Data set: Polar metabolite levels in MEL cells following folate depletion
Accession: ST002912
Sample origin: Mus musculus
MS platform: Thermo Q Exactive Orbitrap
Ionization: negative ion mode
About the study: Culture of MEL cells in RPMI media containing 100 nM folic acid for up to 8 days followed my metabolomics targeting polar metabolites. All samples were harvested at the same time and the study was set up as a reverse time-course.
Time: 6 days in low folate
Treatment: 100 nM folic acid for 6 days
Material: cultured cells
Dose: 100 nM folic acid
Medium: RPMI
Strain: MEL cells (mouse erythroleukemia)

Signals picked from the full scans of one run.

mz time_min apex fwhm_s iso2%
227.105 3.48 2.9e4 32 -
118.023 3.48 2.9e4 16 -
310.177 3.48 2.7e4 48 -
215.057 3.48 2.5e4 45 -
144.976 3.51 3.1e5 18 -
397.228 3.51 4.6e4 197 -
434.198 3.51 3.6e4 29 -
133.042 3.51 2.7e4 13 -
216.595 3.51 2.6e4 23 -
779.571 3.51 2.6e4 9 -
181.088 3.51 2.6e4 15 -
145.051 3.53 1.5e5 22 -
392.121 3.53 9.3e4 40 -
134.974 3.53 4.9e4 210 -
144.067 3.53 4.6e4 41 -
125.900 3.53 4.0e4 10 -
256.093 3.53 4.0e4 29 -
200.174 3.53 3.4e4 32 -
95.012 3.53 3.4e4 132 -
314.031 3.56 8.0e4 181 -
430.837 3.56 5.2e4 13 -
113.025 3.56 5.1e4 34 -
289.043 3.56 5.0e4 15 -
183.067 3.56 4.9e4 18 -
132.868 3.56 4.9e4 73 -
153.067 3.56 3.2e4 56 -
203.020 3.56 3.0e4 23 -
260.929 3.56 3.0e4 95 -
145.984 3.56 2.7e4 23 -
113.036 3.58 5.1e4 44 -
184.062 3.58 3.4e4 26 -
244.048 3.58 2.7e4 18 -
235.135 3.58 2.5e4 37 -
290.064 3.61 4.2e5 18 -
255.089 3.61 2.7e5 23 -
98.025 3.61 2.5e5 18 -
310.903 3.61 1.9e5 15 -
370.870 3.61 1.8e5 21 -
194.940 3.61 1.8e5 13 -
173.958 3.61 1.4e5 9 -
233.925 3.61 1.4e5 13 -
292.892 3.61 1.1e5 13 -
174.955 3.61 1.1e5 9 -
311.051 3.61 8.6e4 16 -
254.907 3.61 6.8e4 13 -
241.145 3.61 3.1e4 41 -
87.020 3.61 2.8e4 12 -
249.050 3.63 1.9e5 15 -
198.955 3.63 1.5e5 214 -
147.067 3.63 9.8e4 38 -
138.056 3.63 6.8e4 29 -
125.901 3.63 4.8e4 12 -
112.017 3.63 3.7e4 12 -
265.024 3.63 3.1e4 13 -
401.086 3.63 2.9e4 10 -
212.021 3.63 2.9e4 29 -
268.237 3.63 2.7e4 67 -
212.166 3.63 2.5e4 69 -
100.004 3.63 2.5e4 12 -
263.045 3.65 2.7e5 18 35
281.090 3.65 7.5e4 18 -
231.136 3.65 4.8e4 37 -
268.047 3.65 3.9e4 10 -
293.040 3.65 2.8e4 16 -
217.109 3.65 2.8e4 18 -
323.170 3.65 2.5e4 20 -
159.067 3.68 1.3e5 19 -
150.056 3.68 1.2e5 15 -
78.967 3.68 3.5e4 103 -
135.057 3.68 3.4e4 41 -
192.104 3.68 3.2e4 12 -
137.036 3.70 1.7e5 26 -
191.083 3.70 1.5e5 23 -
227.141 3.70 5.8e4 43 -
143.035 3.70 5.1e4 81 -
190.049 3.70 4.0e4 12 -
261.150 3.70 3.7e4 113 -
166.015 3.70 2.6e4 9 -
295.208 3.70 2.4e4 34 -
129.025 3.73 3.3e4 19 -
154.015 3.73 3.2e4 31 -
238.010 3.73 2.5e4 21 -
289.094 3.73 2.4e4 34 -
111.045 3.73 2.4e4 15 -
108.046 3.73 2.3e4 20 -
213.012 3.75 1.2e5 31 -
204.089 3.75 2.8e4 98 -
780.582 3.75 2.5e4 12 -
239.079 3.78 7.0e4 18 -
134.866 3.78 3.4e4 25 -
166.052 3.80 1.3e5 21 -
263.166 3.80 2.6e4 28 -
134.036 3.80 2.5e4 15 -
206.047 3.82 8.9e4 217 -
125.900 3.82 5.8e4 26 -
162.961 3.82 5.0e4 113 -
251.104 3.82 2.9e4 21 -
130.023 3.85 3.4e5 44 -
310.903 3.85 2.2e5 15 -
101.025 3.85 2.1e5 105 -
154.948 3.85 2.0e5 6 -
194.940 3.85 1.9e5 6 -
370.870 3.85 1.9e5 15 -
177.023 3.85 1.3e5 22 -
292.892 3.85 1.2e5 10 -
233.925 3.85 9.7e4 9 -
133.992 3.85 9.1e4 16 -
285.208 3.85 4.5e4 166 -
309.281 3.85 3.1e4 60 -
237.150 3.85 2.7e4 28 -
133.015 3.87 7.0e4 45 -
213.514 3.87 4.1e4 47 -
95.006 3.87 3.4e4 206 -
235.954 3.87 2.8e4 28 -
180.016 3.87 2.6e4 37 -
219.941 3.87 2.5e4 10 -
101.989 3.90 2.5e4 7 -
127.040 3.92 4.2e4 129 -
126.056 3.92 3.5e4 107 -
145.984 3.92 3.1e4 31 -
140.072 3.92 2.9e4 56 -
185.112 3.92 2.8e4 22 -
172.099 3.92 2.6e4 38 -
185.010 3.95 1.1e5 19 -
192.034 3.95 8.4e4 31 -
164.036 3.95 5.0e4 25 -
299.150 3.95 2.6e4 23 -
258.922 3.97 1.1e5 207 -
184.969 3.97 8.5e4 222 -
272.126 3.97 4.7e4 42 -
200.943 3.97 2.7e4 21 -
138.068 3.97 2.4e4 18 -
276.933 4.00 5.3e4 98 -
223.135 4.00 3.5e4 152 -
235.135 4.00 3.4e4 32 -
212.166 4.00 2.9e4 34 -
323.151 4.02 2.6e4 16 -
83.025 4.05 2.8e4 103 -
115.040 4.07 2.7e5 34 -
204.067 4.07 1.1e5 22 -
275.169 4.07 3.5e4 22 -
160.970 4.07 3.1e4 100 -
107.037 4.09 1.2e5 23 -
225.089 4.09 4.1e4 44 -
262.130 4.09 4.1e4 37 -
220.888 4.09 3.3e4 130 -
133.052 4.09 3.1e4 12 -
226.109 4.09 2.9e4 45 -
222.916 4.09 2.7e4 15 -
220.179 4.09 2.5e4 34 -
118.023 4.09 2.4e4 15 -
298.915 4.12 8.8e4 121 -
249.064 4.12 4.3e4 19 -
146.966 4.12 3.7e4 47 -
145.087 4.12 2.8e4 29 -
144.112 4.12 2.4e4 9 -
370.870 4.14 2.2e5 7 -
154.948 4.14 1.9e5 6 -
132.057 4.14 1.3e5 18 -
245.031 4.14 9.9e4 18 -
233.925 4.14 9.4e4 20 -
217.120 4.14 5.9e4 42 -
152.535 4.14 5.2e4 40 -
179.036 4.14 3.9e4 23 -
81.046 4.14 3.8e4 124 -
381.233 4.14 2.8e4 23 -
141.067 4.14 2.7e4 42 -
132.049 4.14 2.4e4 41 -
103.999 4.17 2.8e5 233 -
201.089 4.17 2.2e5 38 -
188.940 4.17 2.2e5 211 -
244.906 4.17 5.9e4 116 -
154.051 4.17 3.4e4 31 -
129.039 4.17 3.3e4 26 -
136.992 4.17 3.0e4 12 -
148.953 4.17 2.5e4 60 -
150.002 4.17 2.5e4 13 -
252.074 4.17 2.4e4 13 -
114.937 4.19 1.9e5 85 -
228.932 4.19 8.8e4 101 -
127.004 4.19 5.0e4 37 -
193.088 4.19 3.5e4 104 -
139.052 4.19 3.2e4 92 -
297.918 4.19 3.1e4 42 -
212.003 4.22 4.5e4 19 -
339.328 4.22 3.2e4 161 -
270.216 4.22 2.5e4 15 -
842.562 4.22 2.4e4 7 -
109.041 4.24 1.4e5 76 -
134.062 4.24 1.2e5 28 -
150.043 4.24 7.2e4 15 -
136.052 4.24 6.8e4 42 -
462.193 4.24 5.1e4 51 -
256.095 4.24 5.0e4 15 -
120.057 4.24 4.2e4 73 -
91.030 4.24 3.4e4 44 -
395.391 4.24 3.2e4 82 -
166.038 4.24 3.0e4 10 -
153.067 4.24 2.7e4 13 -
170.102 4.24 2.7e4 47 -
153.093 4.24 2.7e4 29 -
138.043 4.24 2.7e4 10 -
138.988 4.26 4.9e4 211 -
99.020 4.26 4.7e4 227 -
360.890 4.26 3.1e4 67 -
280.904 4.26 2.8e4 15 -
103.040 4.29 8.3e4 28 -
381.375 4.29 3.8e4 116 -
299.150 4.29 2.7e4 25 -
265.036 4.31 5.9e4 13 -
314.889 4.31 2.7e4 13 -
82.030 4.31 2.7e4 22 -
107.037 4.34 1.7e5 6 -
163.063 4.34 1.3e5 6 -
121.052 4.34 1.1e5 37 -
122.036 4.34 7.1e4 23 -
204.089 4.34 2.8e4 19 -
103.004 4.36 4.1e5 25 -
129.024 4.36 4.6e4 67 -
94.956 4.36 3.1e4 129 -
211.017 4.36 3.0e4 10 -
323.151 4.36 2.7e4 7 -
177.041 4.39 7.8e4 42 -
88.012 4.39 3.8e4 25 -
958.526 4.39 3.1e4 9 -
748.535 4.39 2.4e4 19 -
105.936 4.41 6.7e4 138 -
371.976 4.41 4.5e4 35 -
272.884 4.41 4.4e4 45 -
258.147 4.41 3.3e4 29 -
200.942 4.41 2.6e4 19 -
130.023 4.43 3.9e5 35 -
136.020 4.43 2.3e5 28 -
106.041 4.43 2.1e5 22 -
132.057 4.43 1.9e5 15 -
200.003 4.43 1.2e5 17 -
155.047 4.43 1.0e5 35 -
148.052 4.43 8.8e4 17 -
392.121 4.43 7.8e4 22 -
150.068 4.43 4.8e4 35 -
153.020 4.43 4.0e4 23 -
94.950 4.43 3.8e4 93 -
135.057 4.43 2.5e4 7 -
164.036 4.43 2.4e4 13 -
189.035 4.46 4.7e5 32 -
134.009 4.46 7.6e4 31 -
322.078 4.46 7.1e4 45 -
250.948 4.46 6.6e4 43 -
146.083 4.46 5.2e4 39 -
221.094 4.46 4.7e4 20 -
316.027 4.46 4.1e4 81 -
211.135 4.46 3.7e4 19 -
314.137 4.46 3.6e4 51 -
118.041 4.46 3.6e4 26 -
253.032 4.46 3.4e4 10 -
842.563 4.46 3.3e4 6 -
267.145 4.46 2.9e4 25 -
143.047 4.46 2.8e4 22 -
255.125 4.46 2.8e4 31 -
885.557 4.46 2.4e4 13 -
99.009 4.48 4.9e5 97 -
240.086 4.48 2.1e5 39 -
281.100 4.48 1.6e5 42 -
187.109 4.48 6.2e4 98 -
306.030 4.48 5.1e4 29 -
311.151 4.48 3.2e4 25 -
83.025 4.48 3.2e4 20 -
151.052 4.48 3.0e4 28 -
198.151 4.48 2.9e4 12 -
78.967 4.48 2.7e4 10 -
210.114 4.48 2.5e4 47 -
313.175 4.48 2.5e4 20 -
296.101 4.51 9.9e4 23 -
262.068 4.51 4.0e4 31 -
220.147 4.51 3.2e4 146 -
101.989 4.51 3.2e4 39 -
154.015 4.51 2.7e4 22 -
277.018 4.53 3.7e5 12 -
134.048 4.53 3.5e5 33 -
109.942 4.53 4.5e4 181 -
111.057 4.53 3.4e4 39 -
96.009 4.53 2.9e4 48 -
381.233 4.53 2.7e4 12 -
226.109 4.53 2.6e4 19 -
501.181 4.56 4.0e4 28 -
141.007 4.56 3.7e4 35 -
92.975 4.56 3.3e4 20 -
168.053 4.58 1.6e5 12 -
94.984 4.58 9.5e4 42 -
248.974 4.58 8.0e4 226 -
358.065 4.58 5.7e4 16 -
125.900 4.58 5.5e4 35 -
133.016 4.58 4.0e4 10 -
127.898 4.58 3.3e4 54 -
323.151 4.58 3.1e4 9 -
421.045 4.58 3.0e4 25 -
137.967 4.58 2.8e4 36 -
143.916 4.58 2.7e4 13 -
166.015 4.58 2.6e4 10 -
210.987 4.60 1.8e5 22 -
219.015 4.60 1.0e5 92 -
162.013 4.60 7.2e4 25 -
144.103 4.60 6.1e4 23 -
515.197 4.60 5.8e4 29 -
129.024 4.60 5.5e4 20 -
176.058 4.60 3.7e4 16 -
265.063 4.60 3.4e4 22 -
390.092 4.60 3.3e4 13 -
225.150 4.60 3.1e4 67 -
273.093 4.60 3.0e4 19 -
91.030 4.60 2.8e4 23 -
177.093 4.60 2.7e4 20 -
232.925 4.63 4.4e5 7 -
164.059 4.63 6.3e4 27 -
244.100 4.63 5.6e4 28 -
303.201 4.63 4.3e4 125 -
275.168 4.63 3.9e4 13 -
95.012 4.63 3.7e4 42 -
327.192 4.63 3.7e4 172 -
460.332 4.63 3.4e4 54 -
132.049 4.63 3.3e4 27 -
433.025 4.63 3.1e4 9 -
279.125 4.63 2.8e4 19 -
237.150 4.63 2.8e4 77 -
243.088 4.63 2.4e4 17 -
279.086 4.65 1.2e5 20 -
411.043 4.65 1.1e5 22 -
152.981 4.65 8.1e4 35 -
213.125 4.65 4.6e4 33 -
381.376 4.65 3.6e4 52 -
112.052 4.65 3.5e4 16 -
198.966 4.65 2.9e4 7 -
193.087 4.65 2.9e4 22 -
185.013 4.65 2.8e4 12 -
288.930 4.68 2.0e5 27 -
381.033 4.68 1.4e5 27 -
243.013 4.68 1.3e5 32 -
389.018 4.68 1.1e5 23 -
250.979 4.68 6.8e4 32 -
455.161 4.68 5.1e4 25 -
124.052 4.68 4.3e4 143 -
199.062 4.68 3.3e4 62 -
241.182 4.68 3.1e4 84 -
243.052 4.68 2.9e4 22 -
765.532 4.68 2.7e4 13 -
287.042 4.70 1.1e5 25 -
152.535 4.70 4.2e4 6 -
310.177 4.70 3.6e4 20 -
235.135 4.70 2.8e4 12 -
135.971 4.73 4.2e5 186 -
301.141 4.73 6.8e4 32 -
125.900 4.73 5.6e4 30 -
300.988 4.73 5.0e4 17 -
186.041 4.73 4.8e4 19 -
139.976 4.73 4.2e4 213 -
178.994 4.73 4.2e4 32 -
192.104 4.73 3.3e4 61 -
149.046 4.75 2.4e5 32 -
182.992 4.75 1.1e5 30 -
311.297 4.75 4.1e4 35 -
215.013 4.75 3.7e4 54 -
170.102 4.75 3.0e4 64 -
280.237 4.75 2.9e4 14 -
266.953 4.75 2.9e4 25 -
119.024 4.75 2.8e4 17 -
110.976 4.77 1.7e5 20 -
139.002 4.77 5.8e4 26 -
168.955 4.77 3.9e4 23 -
213.150 4.77 3.7e4 172 -
94.978 4.80 9.0e4 48 -
140.036 4.80 3.3e4 26 -
110.036 4.80 3.1e4 13 -
212.166 4.80 3.0e4 19 -
370.957 4.80 2.7e4 20 -
96.978 4.82 5.0e5 48 -
222.034 4.82 7.0e4 35 -
395.048 4.82 6.8e4 41 -
259.964 4.82 6.2e4 185 -
94.956 4.82 3.2e4 65 -
78.967 4.82 2.8e4 14 -
141.067 4.82 2.4e4 19 -
115.004 4.85 2.4e5 22 -
164.065 4.85 8.1e4 19 -
174.092 4.85 7.0e4 16 -
107.037 4.85 6.3e4 12 -
148.052 4.85 5.5e4 16 -
137.987 4.85 4.9e4 73 -
204.089 4.85 3.4e4 20 -
145.087 4.85 3.1e4 14 -
120.057 4.85 3.1e4 6 -
174.106 4.87 7.4e4 13 -
80.012 4.87 5.9e4 139 -
174.057 4.87 4.9e4 19 -
295.997 4.87 4.8e4 58 -
180.077 4.87 4.5e4 10 -
147.046 4.89 2.1e5 17 -
133.014 4.89 1.2e5 29 -
190.073 4.89 6.3e4 46 -
210.114 4.89 3.9e4 52 -
139.052 4.89 3.4e4 10 -
